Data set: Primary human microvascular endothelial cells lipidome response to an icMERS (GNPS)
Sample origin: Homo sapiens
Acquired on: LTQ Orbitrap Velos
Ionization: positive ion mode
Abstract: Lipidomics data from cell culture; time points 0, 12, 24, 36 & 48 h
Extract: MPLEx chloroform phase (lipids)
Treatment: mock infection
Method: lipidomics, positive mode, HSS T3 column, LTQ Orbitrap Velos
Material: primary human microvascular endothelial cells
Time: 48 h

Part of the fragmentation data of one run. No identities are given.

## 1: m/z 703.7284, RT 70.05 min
strong: 685.7592 | medium: 667.7782 | weak: 184.0952 645.7663 647.7289 686.7406 661.7955 627.8271 629.7659 643.7263

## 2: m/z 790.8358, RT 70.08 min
strong: 605.6163 | medium: 773.8617 772.8619 | weak: 755.8657 649.6847

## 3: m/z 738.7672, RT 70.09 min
strong: 720.8269 721.7757 703.8748 | medium: 673.7594 685.7900 439.3210 631.8326 675.8818 682.8036 655.8251 680.7686 719.8471 650.9003 687.8529 689.7968 191.1520 | weak: 607.6838 667.9116 193.1311 669.9335 647.8880 613.7352

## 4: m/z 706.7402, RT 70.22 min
strong: 671.7427 | medium: 689.7712 688.8228 653.7272 | weak: 622.8324 632.7794

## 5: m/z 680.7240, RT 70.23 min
strong: 663.8190 201.1478 662.8643 324.3916 | medium: 624.7642 173.1955 661.8624 645.8104 | weak: 243.1576

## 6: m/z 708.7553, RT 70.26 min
strong: 673.7662 691.7582 690.8246 | medium: 655.7453 647.5800 | weak: 672.9875 653.3638 662.7995 663.7684 623.8128 356.4277 645.7355 482.4197 634.8972 624.7079

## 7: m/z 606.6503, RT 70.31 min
strong: 588.7200 589.7074 | medium: 587.6624

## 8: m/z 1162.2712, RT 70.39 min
strong: 581.1281 581.7666 582.4509 | weak: 583.5070

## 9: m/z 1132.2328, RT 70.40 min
strong: 580.7995 552.7902 | medium: 581.5751 553.6125

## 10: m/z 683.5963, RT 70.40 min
strong: 143.0156 115.0207 201.1267 | medium: 552.6058 202.1301 173.0954 | weak: 174.0989 104.9999 135.0799 296.3300 133.0312 132.1379 161.0262 149.0954 219.1373 175.1108 151.0748 109.1006 566.6193 580.6358 107.0488 243.1735

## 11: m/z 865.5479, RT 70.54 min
strong: 491.4907 473.5444 | medium: 847.9507 339.9581 | weak: 848.7206 846.6807 472.9116 375.4445

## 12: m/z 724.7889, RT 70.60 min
strong: 706.7656 | medium: 689.7533 688.7482 | weak: 707.7629 364.2665

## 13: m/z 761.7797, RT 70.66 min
strong: 743.8987 184.0740 | medium: 744.8262 725.8794 705.7126 726.9327 | weak: 727.9094 742.9806 185.1284 701.8340 703.9244 687.8972 606.8625 716.0057 729.6997 733.9176 707.9814 257.2361 700.8969 667.5424

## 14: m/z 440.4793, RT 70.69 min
strong: 300.3488 | medium: 286.3358 | weak: 314.3736

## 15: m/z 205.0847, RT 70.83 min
strong: 135.1167 101.8960 160.9637

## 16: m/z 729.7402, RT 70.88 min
strong: 711.8046 | medium: 693.7847 519.5734 645.6955 561.5361 547.5499 | weak: 477.4792 603.6198 449.4860 589.5921 491.5062 421.3896 505.4541 435.4501 407.4528 379.3475 393.3392 533.5670 673.7288 463.4354 631.6504 365.3772

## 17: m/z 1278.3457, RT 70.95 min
strong: 355.0745 429.1328 503.0869 281.1562 356.0665 430.0562 341.0239 | medium: 431.0302 504.0610 505.1790 357.1175 1260.2820 1261.3413 282.0932 342.0591 325.0328 326.9322 267.0311 1245.2710 | weak: 343.0624 1244.1953 359.0182

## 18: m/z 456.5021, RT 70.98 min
strong: 301.3284 302.3318 | medium: 300.3250 | weak: 340.3819 312.3533 456.4973

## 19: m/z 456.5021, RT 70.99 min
strong: 301.3856 302.3366 | medium: 300.4182 | weak: 302.9687

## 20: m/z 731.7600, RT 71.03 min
strong: 713.7250 695.7440 731.7684 | medium: 673.7239 | weak: 655.7427 191.1585 675.7344 618.6888 714.6823 671.6863 689.8052 699.7254

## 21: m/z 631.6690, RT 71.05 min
strong: 613.7049 | medium: 151.1574 477.5185 547.6979 421.4719 614.6761 | weak: 435.4416 407.4604 193.2219 393.4580 463.5085 491.5155 519.5917 561.6886 390.4131 612.6769 533.5258 165.1075 575.5801 323.3368 365.3930 179.1983

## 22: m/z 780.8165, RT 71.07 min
strong: 762.9232 763.8620 745.8245 392.3345 717.9875 | medium: 724.8653 728.0107 762.1166 389.2530 509.5081 639.6250 420.4873 390.3938 725.7871 709.8745 693.0221 715.8790 697.8989 545.5748 521.6015 673.8820 481.5150

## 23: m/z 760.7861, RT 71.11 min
strong: 743.7959 742.8200 184.0331 | medium: 725.8609 704.7884 | weak: 741.8615 724.9653 617.6865 714.8235 704.0602 728.7939 700.8898 702.9075

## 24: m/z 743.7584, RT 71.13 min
strong: 725.7472 | medium: 707.8528 | weak: 323.3538 393.3225 351.2946 309.2520 365.3182 281.2147 337.3652 685.7604 421.3614 687.7303 673.6707 449.4993 435.4172 407.4128 379.3370 491.4529 603.5591 267.2031 463.5158 295.2490

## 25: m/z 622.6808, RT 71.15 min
strong: 356.4293 300.3277 | medium: 605.7056 338.4207 604.7537 282.3084 | weak: 267.2720 298.3328 592.7810 366.4332 534.6385 426.5085

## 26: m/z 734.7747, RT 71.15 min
strong: 734.7719 184.0727 | weak: 716.7625 422.4335 95.0848 621.6706

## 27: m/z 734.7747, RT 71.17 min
strong: 717.7633 716.8396 184.0389 | medium: 699.8909 699.0033 | weak: 646.7896 678.7331 650.8687 621.7220 379.3618 311.3859 422.4992 356.3717 283.3411 423.4361 715.9557 339.3994 367.4085 704.7517 450.5258 688.7399 297.3616

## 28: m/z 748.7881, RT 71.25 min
strong: 713.8096 | medium: 731.8344 730.7956 695.8145 | weak: 674.8994 655.7853

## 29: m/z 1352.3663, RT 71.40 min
strong: 429.0979 355.0305 503.0861 431.1134 356.0765 430.0995 341.0160 | medium: 504.0770 281.0416 357.0446 505.1349 324.9592 1352.3650 342.9791 1334.1481 326.9348 577.0656 725.5474 769.6931 1318.6100 294.9669 341.9598

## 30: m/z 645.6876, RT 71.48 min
strong: 627.7154 | medium: 589.6379 505.5737 463.5458 435.4749 477.5112 393.4064 449.4870 519.6052 575.6534 547.6161 421.5072 561.6386 533.5455 407.4349 379.4518 165.1414 337.3511 365.3434 351.3409 | weak: 323.3813 309.3136

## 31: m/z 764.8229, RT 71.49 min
strong: 747.8313 746.8459 729.8636 | medium: 711.7952 | weak: 689.7689 709.7017 728.9529 579.5359 685.9006 689.0379 701.9128 623.5242 708.7837 207.0787

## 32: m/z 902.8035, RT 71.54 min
strong: 603.6297 602.6722 885.9229 605.5912 604.6054 | medium: 601.6919 885.1112 867.8942

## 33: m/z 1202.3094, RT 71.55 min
strong: 608.8412 594.8265 609.6597 595.6661 | weak: 610.6406 596.6569

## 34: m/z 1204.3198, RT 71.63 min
strong: 609.7597 595.7360 610.7370 594.7572 608.7621 596.7070

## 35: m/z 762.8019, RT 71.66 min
strong: 184.0728 | weak: 185.0763 109.1011 123.1160 124.9991 186.0763

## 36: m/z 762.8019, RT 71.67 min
strong: 745.8702 727.8952 745.0510 | weak: 184.0781 743.8712 709.9016 311.3652 297.2408 577.6118 325.3643 339.3610 283.2555 353.3798 381.2929 213.2439 465.5555 521.4587 619.6786 507.6557 269.2510 241.1988 675.8650

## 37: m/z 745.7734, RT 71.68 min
strong: 727.7537 | medium: 709.7802 687.7462 703.6703 | weak: 713.7983 695.7774 728.7642 685.7864 604.6364 661.6670 669.8329 689.7819

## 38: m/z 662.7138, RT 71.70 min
strong: 340.3614 | medium: 284.2726 645.7097 644.7082 | weak: 326.3467 312.3335 607.2375 627.7704

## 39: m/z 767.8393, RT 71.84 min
strong: 749.9392 | medium: 711.6940 732.8762 731.9575 712.7186 749.2837 | weak: 750.8423 709.8708

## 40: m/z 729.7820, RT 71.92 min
strong: 711.8454 | medium: 671.8058 687.8449 645.8102 603.7753 519.5592 693.7761 477.4906 | weak: 561.7372 435.5174 655.8569 669.9068 673.8578 351.3469 627.8322 547.6299 712.8787 631.8768 393.3233 659.7868 165.1965 505.6545

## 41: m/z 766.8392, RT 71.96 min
strong: 748.8411 | medium: 731.8687 749.8102 730.9453 711.6395 | weak: 201.1808 713.8392

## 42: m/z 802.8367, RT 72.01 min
strong: 785.9217 785.0427 | medium: 767.8889 | weak: 746.8553 784.0355 766.9197 749.8465 184.0754

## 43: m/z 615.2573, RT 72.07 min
strong: 597.6586 598.3939 | medium: 596.6165 345.3067 289.2796 524.7664 607.0187 503.4811 559.6583 541.5837 313.3624 502.5519 545.7148 557.5444 568.7017 475.4963 | weak: 305.3537 461.2064 347.4206 265.2917 359.3835 285.2665

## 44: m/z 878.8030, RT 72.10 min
strong: 579.4905 578.5925 605.5489 604.5769 577.6995 | medium: 861.8205 603.6121 607.5528 | weak: 606.5591 550.4905 551.5200 633.5565 860.8011 549.5016 632.6115 576.5967

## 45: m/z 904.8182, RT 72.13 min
strong: 604.6836 605.5895 | medium: 887.9084 603.7165 | weak: 633.6789 887.0200 632.7418 577.5888 576.5928 631.6900 869.7878 606.5325

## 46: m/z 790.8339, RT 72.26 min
strong: 755.9081 | medium: 773.9136 605.6459 737.8694 773.0697 | weak: 755.0319 716.9550

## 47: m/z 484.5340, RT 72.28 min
strong: 358.3941 357.3910 329.3596 330.3628 | medium: 356.3879 | weak: 328.3569 340.3828 339.3792

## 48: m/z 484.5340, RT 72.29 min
strong: 330.3882 358.4121 | weak: 359.1604

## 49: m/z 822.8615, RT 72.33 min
strong: 804.7942 757.9567 549.4960 551.5647 787.8913 523.5693 769.8768 | medium: 739.9198 577.5157 786.9109 805.8257 734.9279 650.8317 751.9590 771.9166 715.7852 773.9501 522.7260 737.8300 754.0135 759.8187 697.9604

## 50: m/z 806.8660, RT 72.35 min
strong: 789.9308 771.9107 789.1270 | medium: 753.9147 788.2128 731.9537 | weak: 751.7083 608.8461 535.5820 217.1759 731.0394 743.8771 770.8995 750.8383 753.2693 709.8345

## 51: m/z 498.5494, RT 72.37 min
strong: 301.3280 302.3316 339.3799 340.3837 300.3249 | medium: 410.4616 329.3595 330.3625 338.3759 498.5504 409.4580 | weak: 328.3560 311.3477 312.3498 114.1273 428.4780 283.3186 385.3788 158.1490 118.0083

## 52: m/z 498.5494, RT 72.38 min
strong: 480.5287 496.9797 481.4508 311.3407 441.7315 | medium: 454.6888 439.9877 284.3434 453.8055 354.4050 399.3079 386.4480 313.3849 426.7111 369.4156 407.1476

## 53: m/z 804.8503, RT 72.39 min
strong: 184.0727 | medium: 786.8389 267.2672 | weak: 111.1163 123.1169 97.1005 95.0854

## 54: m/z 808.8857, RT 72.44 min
strong: 790.9077 | medium: 773.8555 772.8372 790.2512 | weak: 791.8495 753.7328

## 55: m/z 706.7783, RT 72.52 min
strong: 689.6823 | weak: 381.4385 688.0974 328.3887 342.3683 370.3804 300.3555 671.7631 382.4481 341.3552 340.4089

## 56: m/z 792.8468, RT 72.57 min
strong: 757.9164 775.9073 | medium: 775.1030 739.8609 | weak: 757.0282 607.7504 651.6478 718.9686

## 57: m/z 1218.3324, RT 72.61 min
strong: 609.7776 609.0582 610.5755

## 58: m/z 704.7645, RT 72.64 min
strong: 687.7706 340.3605 686.7675 284.2628 | medium: 380.3804 669.8317 | weak: 668.7978 184.0760 326.4054 362.4120 646.7733 320.3810 284.9307 606.6016

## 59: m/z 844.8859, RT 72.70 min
strong: 827.9383 828.9318 | medium: 809.9788 810.9824 789.7856 660.7010 | weak: 561.6665 785.7995 537.7380 799.9027 817.9760 792.0601 787.9545 811.9809 771.8524 184.1097 577.6273 562.6688 690.8808 769.8718 814.0535 579.6990

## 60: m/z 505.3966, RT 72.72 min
strong: 487.5867 | medium: 393.3987 488.3441 123.1035 193.2462 151.1734 | weak: 447.3357 165.1484 469.3416 281.2188 283.2740 137.1626 449.4510 462.8860 179.0728 379.4460 367.3680 211.1434 387.3051 111.1190 363.4267 496.9482

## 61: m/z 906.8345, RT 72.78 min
strong: 607.5367 606.6178 605.6607 889.8778 578.5754 604.6805 579.5607 | medium: 633.6314 577.5731 632.6465 661.6609 603.6572 635.6202 550.5261 | weak: 660.6600 634.6225 551.5173 631.5962 889.0813 549.4710 608.3491 871.8846

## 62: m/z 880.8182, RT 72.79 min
strong: 579.6484 607.6205 578.6830 581.5796 580.6200 606.6680 | medium: 863.9142 577.6425 605.6981 551.5509 552.5873 553.5854 635.6956 | weak: 863.0160 634.6930 524.5537 525.5552 862.0756

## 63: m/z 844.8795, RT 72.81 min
strong: 827.8860 826.9017 | medium: 809.9002 788.8766 536.7536 659.5867 808.9466 | weak: 701.8633 791.9431 786.7532 184.1249 785.0284 576.7230 816.8758 798.8588 815.0316 802.8886 759.1636
